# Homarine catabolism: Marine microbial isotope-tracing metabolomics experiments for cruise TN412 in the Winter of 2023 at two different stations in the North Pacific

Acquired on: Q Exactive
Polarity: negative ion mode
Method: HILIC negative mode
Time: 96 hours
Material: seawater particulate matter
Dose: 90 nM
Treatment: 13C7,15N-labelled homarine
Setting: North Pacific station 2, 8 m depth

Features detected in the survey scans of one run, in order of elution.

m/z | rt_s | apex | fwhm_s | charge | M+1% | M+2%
265.922 | 569 | 1.1e5 | 11 | - | - | -
263.924 | 569 | 7.3e4 | 7 | - | - | -
61.998 | 569 | 1.2e5 | 60 | - | - | -
267.920 | 569 | 6.1e4 | 8 | - | - | -
184.007 | 569 | 5.3e4 | 13 | - | - | -
179.844 | 569 | 4.8e4 | 7 | - | - | -
211.912 | 570 | 9.9e4 | 7 | - | - | -
78.881 | 570 | 9.0e4 | 6 | - | - | -
61.017 | 571 | 4.1e5 | 5 | - | - | -
302.683 | 571 | 2.9e5 | 32 | - | - | -
153.066 | 571 | 1.0e5 | 11 | - | - | -
69.008 | 572 | 1.5e5 | 5 | - | - | -
107.037 | 572 | 5.6e4 | 9 | - | - | -
305.680 | 573 | 7.9e4 | 28 | - | - | -
120.019 | 573 | 6.4e4 | 10 | - | - | -
151.025 | 574 | 4.1e5 | 25 | - | - | -
304.680 | 574 | 3.9e5 | 33 | - | - | -
185.021 | 574 | 1.7e5 | 11 | - | - | -
305.018 | 574 | 8.7e4 | 16 | - | - | -
283.637 | 574 | 4.5e4 | 49 | - | - | -
138.030 | 574 | 4.5e4 | 12 | - | - | -
258.183 | 575 | 8.6e4 | 18 | - | - | -
72.008 | 575 | 4.4e4 | 17 | - | - | -
165.894 | 577 | 6.7e4 | 15 | - | - | -
212.132 | 577 | 4.6e4 | 26 | - | - | -
256.236 | 579 | 5.6e4 | 7 | - | - | -
124.050 | 580 | 1.3e5 | 5 | - | - | -
114.055 | 581 | 2.3e5 | 12 | - | - | -
138.019 | 581 | 4.9e4 | 20 | - | - | -
334.897 | 581 | 4.2e4 | 13 | - | - | -
175.062 | 583 | 4.8e5 | 4 | - | - | -
173.083 | 583 | 4.8e5 | 4 | - | - | -
90.009 | 583 | 4.0e5 | 4 | - | - | -
66.009 | 583 | 3.9e5 | 4 | - | - | -
162.067 | 583 | 3.7e5 | 4 | - | - | -
162.959 | 583 | 3.2e5 | 4 | - | - | -
200.094 | 583 | 3.0e5 | 4 | - | - | -
172.062 | 583 | 3.0e5 | 4 | - | - | -
119.024 | 583 | 2.7e5 | 4 | - | - | -
135.067 | 583 | 2.7e5 | 4 | - | - | -
188.939 | 583 | 2.2e5 | 10 | - | - | -
149.046 | 583 | 2.1e5 | 6 | - | - | -
228.932 | 583 | 2.0e5 | 13 | - | - | -
160.062 | 583 | 2.0e5 | 5 | - | - | -
216.089 | 583 | 1.9e5 | 5 | - | - | -
225.089 | 583 | 1.9e5 | 5 | - | - | -
161.046 | 583 | 1.9e5 | 7 | - | - | -
201.078 | 583 | 1.7e5 | 4 | - | - | -
135.055 | 583 | 1.7e5 | 4 | - | - | -
187.062 | 583 | 1.7e5 | 7 | - | - | -
124.990 | 583 | 1.6e5 | 4 | - | - | -
174.078 | 583 | 1.6e5 | 6 | - | - | -
160.051 | 583 | 1.6e5 | 7 | - | - | -
133.040 | 583 | 1.5e5 | 9 | 1 | 18 | -
146.035 | 583 | 1.5e5 | 5 | - | - | -
173.046 | 583 | 1.5e5 | 7 | - | - | -
174.067 | 583 | 1.5e5 | 11 | - | - | -
185.083 | 583 | 1.4e5 | 5 | - | - | -
158.046 | 583 | 1.4e5 | 6 | - | - | -
184.062 | 583 | 1.3e5 | 7 | - | - | -
156.056 | 583 | 1.2e5 | 7 | - | - | -
183.067 | 583 | 1.2e5 | 8 | - | - | -
94.029 | 583 | 1.1e5 | 10 | - | - | -
294.904 | 583 | 1.1e5 | 7 | - | - | -
228.089 | 583 | 1.1e5 | 9 | - | - | -
191.093 | 583 | 1.1e5 | 10 | - | - | -
196.062 | 583 | 1.1e5 | 6 | - | - | -
204.089 | 583 | 1.0e5 | 6 | - | - | -
110.043 | 583 | 1.0e5 | 6 | - | - | -
203.093 | 583 | 1.0e5 | 8 | - | - | -
156.942 | 583 | 9.4e4 | 25 | - | - | -
142.040 | 583 | 8.8e4 | 7 | - | - | -
76.987 | 583 | 8.6e4 | 6 | - | - | -
150.030 | 583 | 8.4e4 | 18 | - | - | -
166.957 | 583 | 8.4e4 | 16 | - | - | -
155.035 | 583 | 7.9e4 | 8 | - | - | -
94.040 | 583 | 7.8e4 | 13 | - | - | -
147.030 | 583 | 7.3e4 | 7 | - | - | -
237.089 | 583 | 7.0e4 | 7 | - | - | -
148.062 | 583 | 6.6e4 | 7 | - | - | -
222.915 | 583 | 6.5e4 | 9 | - | - | -
96.911 | 583 | 6.3e4 | 19 | - | - | -
115.029 | 583 | 5.9e4 | 7 | - | - | -
206.046 | 583 | 5.3e4 | 21 | - | - | -
154.947 | 583 | 4.9e4 | 9 | - | - | -
128.034 | 583 | 4.7e4 | 13 | - | - | -
61.017 | 585 | 3.2e5 | 7 | - | - | -
170.996 | 585 | 5.3e4 | 11 | - | - | -
77.968 | 585 | 4.8e4 | 42 | - | - | -
177.040 | 586 | 4.2e5 | 18 | - | - | -
282.084 | 586 | 5.4e4 | 16 | - | - | -
312.902 | 586 | 4.8e4 | 18 | - | - | -
141.001 | 587 | 9.2e4 | 32 | - | - | -
246.930 | 587 | 8.9e4 | 23 | - | - | -
282.949 | 588 | 5.3e4 | 15 | - | - | -
148.112 | 588 | 4.7e4 | 26 | - | - | -
239.140 | 588 | 4.5e4 | 12 | - | - | -
95.979 | 590 | 2.2e5 | 199 | - | - | -
76.990 | 590 | 1.7e5 | 45 | - | - | -
129.091 | 590 | 5.4e4 | 57 | - | - | -
